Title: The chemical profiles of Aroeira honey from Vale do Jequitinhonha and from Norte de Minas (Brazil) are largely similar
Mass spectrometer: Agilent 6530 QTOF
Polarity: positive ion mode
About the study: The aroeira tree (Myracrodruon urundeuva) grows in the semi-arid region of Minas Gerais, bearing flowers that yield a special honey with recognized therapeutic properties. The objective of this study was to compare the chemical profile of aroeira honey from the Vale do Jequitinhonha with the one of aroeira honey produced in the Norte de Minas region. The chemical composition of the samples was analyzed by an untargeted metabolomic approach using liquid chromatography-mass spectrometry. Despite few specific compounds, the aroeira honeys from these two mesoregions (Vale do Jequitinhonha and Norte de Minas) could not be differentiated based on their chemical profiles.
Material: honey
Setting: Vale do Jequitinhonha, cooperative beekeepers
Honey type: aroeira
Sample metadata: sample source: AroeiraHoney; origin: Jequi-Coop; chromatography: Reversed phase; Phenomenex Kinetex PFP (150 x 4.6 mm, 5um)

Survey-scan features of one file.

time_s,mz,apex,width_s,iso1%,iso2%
411,148.076,1.3e3,5,-,-
411,230.173,9.2e2,12,-,-
411,339.106,1.2e3,7,-,-
412,191.118,3.0e3,4,-,-
412,265.026,1.5e3,7,-,-
412,298.129,3.5e3,6,24,-
412,173.107,2.4e3,3,-,-
412,501.160,1.7e3,5,-,-
412,157.076,1.4e3,4,-,-
412,122.969,1.3e3,5,-,-
413,158.058,3.2e3,4,-,-
413,134.943,1.0e3,4,-,-
413,132.104,9.8e2,13,-,-
413,252.125,9.3e2,8,-,-
413,105.070,3.9e3,6,-,-
413,221.092,2.2e3,13,-,-
413,248.126,1.3e3,5,-,-
413,129.103,1.0e3,13,-,-
414,262.109,1.8e3,5,-,-
414,116.931,1.5e3,9,-,-
414,234.113,1.3e3,7,-,-
414,136.075,3.0e3,5,-,-
414,367.150,2.6e3,4,39,-
414,174.054,1.2e3,5,-,-
414,315.154,1.2e3,5,-,-
414,265.022,1.2e3,10,-,-
414,118.065,1.0e3,8,-,-
415,194.118,2.3e3,6,-,-
415,192.065,1.5e3,3,-,-
415,123.117,1.5e3,13,-,-
415,122.968,1.4e3,36,-,-
415,109.944,9.2e2,4,-,-
415,414.270,1.8e3,32,-,-
415,107.070,1.6e3,3,-,-
415,159.062,9.6e2,9,-,-
416,329.171,1.4e3,7,-,-
416,126.951,9.4e2,9,-,-
416,120.953,1.6e3,19,-,-
416,216.980,1.1e3,21,-,-
416,105.034,9.7e2,5,-,-
417,244.941,2.0e3,49,-,-
417,543.181,1.6e3,4,-,-
417,161.060,1.5e3,10,-,-
417,170.996,1.2e3,37,-,-
418,121.029,2.4e3,14,-,-
418,349.178,1.4e3,4,-,-
418,401.193,1.3e3,9,-,-
418,428.193,1.2e3,4,-,-
418,392.287,1.1e3,5,-,-
418,405.167,9.5e2,3,-,-
419,337.140,1.7e3,9,-,-
419,339.154,1.0e3,11,-,-
419,204.063,9.4e2,6,-,-
420,146.060,3.0e3,4,-,-
420,116.931,1.4e3,35,-,-
420,152.980,1.3e3,18,-,-
420,294.134,1.3e3,11,-,-
420,166.959,9.8e2,19,-,-
420,120.910,1.1e3,11,-,-
421,122.055,1.0e3,13,-,-
421,129.100,1.1e3,10,-,-
421,325.270,9.4e2,3,-,-
422,123.117,1.6e3,6,-,-
422,243.941,1.0e3,16,-,-
422,193.930,9.7e2,21,-,-
422,187.151,9.4e2,15,-,-
422,326.161,2.2e3,4,-,-
422,227.125,1.7e3,6,-,-
422,140.955,1.3e3,12,-,-
422,441.299,1.1e3,14,-,-
423,176.104,1.2e3,4,-,-
423,308.150,9.3e2,4,-,-
424,141.000,9.4e2,10,-,-
425,336.126,2.1e3,4,-,-
425,317.113,9.4e2,14,-,-
425,446.202,3.5e3,14,-,-
425,111.044,1.2e3,6,-,-
425,206.119,1.2e3,5,-,-
426,179.086,1.6e3,6,-,-
426,152.903,1.7e3,21,-,-
426,329.147,1.6e3,4,32,-
426,127.073,1.6e3,14,-,-
426,398.181,1.2e3,5,-,-
426,144.102,1.2e3,16,-,-
426,134.943,9.6e2,15,-,-
427,289.155,4.0e3,4,22,-
427,265.022,1.7e3,17,-,-
427,151.086,1.2e3,5,-,-
427,319.163,1.1e3,4,-,-
427,158.155,9.6e2,5,-,-
428,104.058,1.9e3,5,-,-
428,134.062,1.2e3,3,-,-
428,501.159,2.1e3,4,-,-
428,243.119,1.9e3,5,-,-
429,512.373,3.4e3,5,41,-
429,243.122,1.8e3,4,-,-
429,243.940,9.4e2,33,-,-
429,107.049,2.9e3,5,-,-
429,145.076,1.3e3,5,-,-
429,104.008,9.8e2,6,-,-
430,309.096,1.8e3,5,-,-
430,349.140,4.0e3,4,-,-
430,276.123,3.3e3,4,-,-
430,121.029,2.6e3,6,-,-
430,400.247,1.3e3,3,-,-
430,152.982,1.3e3,4,-,-
430,301.196,1.3e3,3,-,-
430,441.802,1.2e3,40,-,-
430,255.268,9.4e2,9,-,-
431,353.305,1.6e3,4,-,-
431,303.146,1.2e3,9,-,-
431,382.147,1.2e3,33,-,-
431,175.919,9.6e2,6,-,-
431,306.133,1.4e3,8,-,-
431,447.205,1.2e3,9,-,-
431,245.078,9.4e2,26,-,-
432,299.114,2.1e3,5,-,-
432,122.056,1.0e3,6,-,-
433,279.157,1.4e3,6,-,-
433,428.193,9.2e2,6,-,-
434,134.097,2.3e3,16,-,-
434,137.964,1.5e3,108,-,-
434,109.029,1.4e3,10,-,-
434,391.189,1.2e3,4,-,-
434,133.063,9.5e2,5,-,-
434,173.108,2.0e3,6,-,-
434,339.106,1.8e3,13,-,-
434,234.149,1.0e3,18,-,-
435,129.103,1.3e3,11,-,-
435,248.128,2.4e3,19,-,-
435,123.117,2.3e3,10,-,-
435,289.095,1.6e3,5,-,-
435,146.060,1.3e3,11,-,-
436,169.122,1.1e3,4,-,-
436,286.156,1.6e3,17,-,-
436,306.130,1.3e3,9,-,-
437,133.056,1.3e3,5,-,-
437,247.110,1.2e3,4,-,-
437,192.102,1.8e3,7,-,-
437,154.976,9.2e2,11,-,-
438,194.117,2.8e3,5,16,-
438,303.147,1.1e3,7,-,-
438,109.027,1.1e3,5,-,-
438,126.968,1.0e3,16,-,-
439,259.109,9.3e2,4,-,-
439,240.943,2.8e3,99,-,-
439,160.076,2.4e3,5,-,-
439,191.118,1.3e3,4,-,-
440,167.050,3.4e3,4,-,-
440,123.060,2.4e3,5,-,-
440,365.106,1.6e3,12,-,-
440,108.081,1.1e3,9,-,-
440,109.045,3.5e3,4,-,-
440,111.060,3.0e3,5,-,-
440,222.025,1.4e3,5,-,-
440,265.022,1.4e3,8,-,-
440,137.063,1.2e3,5,-,-
440,216.122,1.0e3,6,-,-
440,113.060,1.0e3,6,-,-
440,139.110,9.8e2,5,-,-
441,101.039,3.3e3,4,-,-
441,117.058,2.5e3,7,-,-
441,142.087,2.1e3,4,-,-
441,176.072,1.1e3,41,-,-
441,234.152,9.6e2,5,-,-
441,273.222,9.5e2,3,-,-
441,120.044,1.1e3,7,-,-
441,170.996,1.1e3,10,-,-
441,193.932,1.1e3,6,-,-
441,228.042,1.0e3,5,-,-
441,111.044,1.0e3,20,-,-
442,128.144,3.4e3,23,-,-
442,389.178,1.2e3,6,-,-
443,112.958,1.4e3,10,-,-
443,134.943,1.0e3,15,-,-
443,247.108,1.7e3,3,-,-
443,126.969,1.4e3,9,-,-
443,509.176,1.1e3,5,-,-
443,130.087,1.0e3,11,-,-
444,334.142,1.4e3,6,-,-
444,467.202,1.4e3,3,-,-
444,222.111,1.0e3,5,-,-
444,265.025,2.0e3,6,-,-
444,316.131,1.0e3,5,-,-
445,145.078,2.6e3,4,-,-
445,149.059,2.3e3,11,-,-
445,315.160,1.5e3,7,-,-
445,185.111,1.4e3,22,-,-
445,311.134,1.0e3,8,-,-
445,154.977,9.7e2,11,-,-
446,428.183,2.6e3,4,24,-
446,135.054,2.4e3,6,-,-
446,305.115,1.5e3,4,-,-
446,273.184,1.2e3,6,-,-
446,190.086,2.3e3,27,-,-
446,297.240,2.0e3,19,-,-
446,268.142,9.2e2,4,-,-
447,310.131,1.7e3,5,-,-
447,154.050,2.7e3,4,-,-
447,310.090,1.2e3,3,-,-
